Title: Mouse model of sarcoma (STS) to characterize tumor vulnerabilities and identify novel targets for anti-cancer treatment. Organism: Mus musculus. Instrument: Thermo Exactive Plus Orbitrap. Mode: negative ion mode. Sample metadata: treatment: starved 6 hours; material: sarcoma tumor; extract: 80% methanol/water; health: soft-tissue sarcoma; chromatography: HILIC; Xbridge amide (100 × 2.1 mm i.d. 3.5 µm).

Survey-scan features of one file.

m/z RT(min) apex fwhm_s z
113.024 5.90 3.3e4 32 -
778.566 5.93 1.0e4 48 -
309.113 5.95 2.3e4 15 1
223.073 5.95 1.4e4 26 -
209.067 5.97 8.2e4 28 1
101.024 5.97 7.5e4 145 -
223.028 5.97 4.6e4 29 -
245.064 5.97 2.7e4 26 -
156.103 5.97 1.7e4 23 -
223.071 5.97 1.3e4 28 -
125.024 5.97 1.0e4 40 -
327.130 6.00 1.9e4 22 -
818.557 6.00 1.7e4 18 -
199.038 6.07 9.8e4 29 -
155.002 6.07 8.3e4 61 -
195.045 6.07 1.7e4 40 -
129.019 6.10 8.3e4 54 -
826.600 6.10 2.6e4 37 -
854.595 6.10 1.6e4 40 -
698.517 6.10 1.2e4 40 1
163.056 6.10 9.7e3 26 -
750.544 6.10 8.8e3 44 -
827.603 6.17 1.4e4 38 -
236.079 6.17 1.4e4 29 -
855.599 6.17 9.4e3 38 -
259.023 6.17 8.5e3 32 -
89.027 6.17 8.2e3 25 -
853.621 6.20 1.4e4 31 -
164.072 6.22 1.1e5 5 -
805.584 6.25 1.9e4 35 -
852.618 6.27 2.5e4 35 -
800.585 6.27 1.7e4 35 1
110.036 6.30 5.5e4 25 -
244.083 6.30 1.4e4 29 -
278.055 6.30 1.3e4 22 -
127.040 6.32 1.4e4 36 -
157.123 6.37 1.4e5 54 -
109.041 6.37 8.2e4 100 -
114.936 6.37 6.7e4 61 -
217.083 6.37 3.4e4 16 -
302.100 6.37 3.1e4 23 -
99.006 6.37 2.3e4 77 -
724.528 6.37 1.2e4 54 -
152.047 6.37 9.7e3 27 -
147.045 6.40 1.8e5 7 -
146.046 6.40 1.4e5 16 1
203.073 6.40 1.8e4 7 -
116.035 6.40 1.3e4 20 -
182.049 6.47 2.2e4 38 -
340.059 6.47 1.7e4 13 -
95.025 6.49 3.7e4 83 -
203.075 6.49 3.3e4 14 -
115.051 6.49 1.3e4 21 -
407.158 6.49 1.0e4 8 -
322.115 6.49 9.4e3 14 -
135.031 6.51 8.0e4 18 -
143.046 6.51 7.0e4 24 -
115.076 6.51 5.6e4 88 -
225.065 6.51 3.0e4 19 -
125.036 6.51 1.2e4 38 -
102.020 6.51 8.1e3 53 -
116.051 6.53 1.0e5 21 -
114.936 6.53 7.3e4 11 -
285.086 6.53 4.6e4 18 1
74.025 6.53 1.7e4 55 -
149.061 6.53 1.1e4 99 -
145.087 6.53 8.8e3 49 -
105.019 6.56 7.3e4 26 -
75.009 6.56 3.6e4 79 -
142.066 6.56 2.9e4 18 -
164.094 6.56 1.4e4 19 -
99.056 6.56 1.2e4 85 -
232.059 6.56 1.2e4 15 -
117.015 6.56 1.1e4 12 -
129.019 6.58 8.3e4 7 -
164.066 6.58 7.3e4 23 -
164.049 6.58 1.0e4 14 -
196.025 6.58 8.6e3 13 -
147.947 6.58 8.2e3 111 -
260.060 6.58 7.8e3 15 -
164.083 6.60 1.9e4 15 -
118.023 6.62 1.0e5 10 -
114.936 6.62 7.1e4 13 -
204.080 6.62 2.7e4 22 -
205.087 6.62 1.2e4 18 -
261.041 6.62 1.1e4 12 -
103.055 6.62 8.0e3 7 -
155.071 6.62 8.0e3 23 -
269.055 6.63 8.4e4 16 1
233.078 6.63 7.8e4 18 -
130.081 6.63 6.4e4 9 -
129.092 6.63 3.8e4 234 -
119.050 6.63 3.6e4 20 -
204.064 6.63 3.2e4 23 -
351.133 6.63 2.4e4 13 -
794.555 6.63 2.2e4 16 1
159.093 6.63 1.8e4 18 -
118.066 6.63 1.7e4 20 -
390.144 6.63 1.3e4 14 -
724.531 6.63 1.1e4 11 -
299.071 6.63 8.5e3 18 -
792.581 6.65 3.1e5 18 1
790.542 6.65 2.9e5 14 1
892.612 6.65 2.6e5 14 1
157.123 6.65 1.7e5 13 -
868.612 6.65 1.5e5 17 1
246.075 6.65 1.4e5 20 1
227.202 6.65 1.0e5 222 1
144.045 6.65 6.0e4 44 -
265.075 6.65 5.7e4 201 -
844.611 6.65 5.4e4 20 1
841.585 6.65 5.2e4 13 -
830.595 6.65 5.2e4 12 1
256.236 6.65 4.9e4 46 -
190.051 6.65 4.6e4 17 -
165.069 6.65 4.2e4 20 -
416.022 6.65 4.1e4 34 -
804.579 6.65 4.0e4 13 -
244.059 6.65 3.6e4 12 -
281.249 6.65 3.6e4 41 -
183.041 6.65 3.5e4 13 -
241.217 6.65 3.0e4 43 -
766.543 6.65 2.4e4 18 1
761.586 6.65 2.3e4 13 1
802.600 6.65 2.3e4 14 1
293.176 6.65 2.0e4 30 -
296.074 6.65 2.0e4 13 -
322.061 6.65 2.0e4 16 -
262.049 6.65 1.9e4 20 -
301.021 6.65 1.9e4 9 -
171.103 6.65 1.9e4 178 -
306.084 6.65 1.8e4 14 -
150.002 6.65 1.7e4 45 -
222.030 6.65 1.7e4 23 -
213.186 6.65 1.5e4 32 -
325.184 6.65 1.5e4 22 -
306.058 6.65 1.4e4 13 -
170.057 6.65 1.4e4 16 -
430.124 6.65 1.4e4 8 -
284.100 6.65 1.2e4 12 -
206.155 6.65 1.2e4 31 -
814.563 6.65 1.1e4 13 -
356.159 6.65 1.1e4 7 -
716.526 6.65 1.0e4 16 -
187.098 6.65 9.3e3 14 -
297.244 6.65 8.8e3 29 -
747.517 6.65 7.9e3 8 -
313.238 6.65 7.8e3 14 -
138.023 6.67 5.5e4 5 -
199.170 6.67 5.5e4 224 -
265.044 6.67 4.0e4 11 -
191.108 6.67 2.8e4 188 -
207.077 6.67 2.7e4 18 -
203.104 6.67 2.6e4 44 -
146.061 6.67 2.4e4 17 -
327.182 6.67 2.3e4 33 -
130.101 6.67 2.2e4 14 -
267.091 6.67 1.6e4 23 -
296.082 6.67 1.5e4 22 -
309.171 6.67 1.4e4 33 -
828.613 6.67 1.2e4 13 -
778.564 6.67 1.2e4 16 -
582.378 6.67 1.1e4 5 -
241.030 6.67 9.2e3 16 -
290.161 6.67 8.8e3 8 -
199.098 6.67 8.6e3 17 -
158.119 6.67 8.4e3 11 -
876.602 6.67 8.1e3 10 -
864.656 6.67 7.9e3 9 -
199.134 6.67 7.8e3 7 -
243.049 6.69 3.4e4 15 -
243.052 6.69 2.8e4 12 -
117.015 6.69 2.6e4 11 -
301.052 6.69 1.9e4 109 -
130.993 6.69 1.3e4 78 -
164.002 6.69 1.2e4 8 -
223.134 6.69 1.1e4 31 -
396.139 6.69 1.0e4 9 -
328.040 6.69 9.8e3 5 -
187.061 6.69 9.1e3 26 -
318.152 6.69 8.3e3 8 -
130.082 6.71 1.6e5 8 -
130.093 6.71 1.4e5 12 -
287.052 6.71 5.8e4 10 -
231.135 6.71 5.4e4 13 -
325.066 6.71 2.9e4 12 -
157.087 6.71 1.8e4 150 -
110.025 6.71 1.7e4 16 -
235.109 6.71 1.4e4 9 -
963.685 6.71 9.8e3 9 -
140.072 6.71 7.8e3 43 -
130.095 6.73 5.0e4 12 -
185.112 6.73 3.9e4 208 -
889.670 6.73 3.0e4 15 1
383.071 6.73 2.2e4 8 -
224.165 6.73 2.0e4 40 -
544.317 6.73 1.8e4 8 -
220.179 6.73 1.5e4 40 -
269.249 6.73 1.4e4 98 -
148.063 6.73 1.4e4 13 -
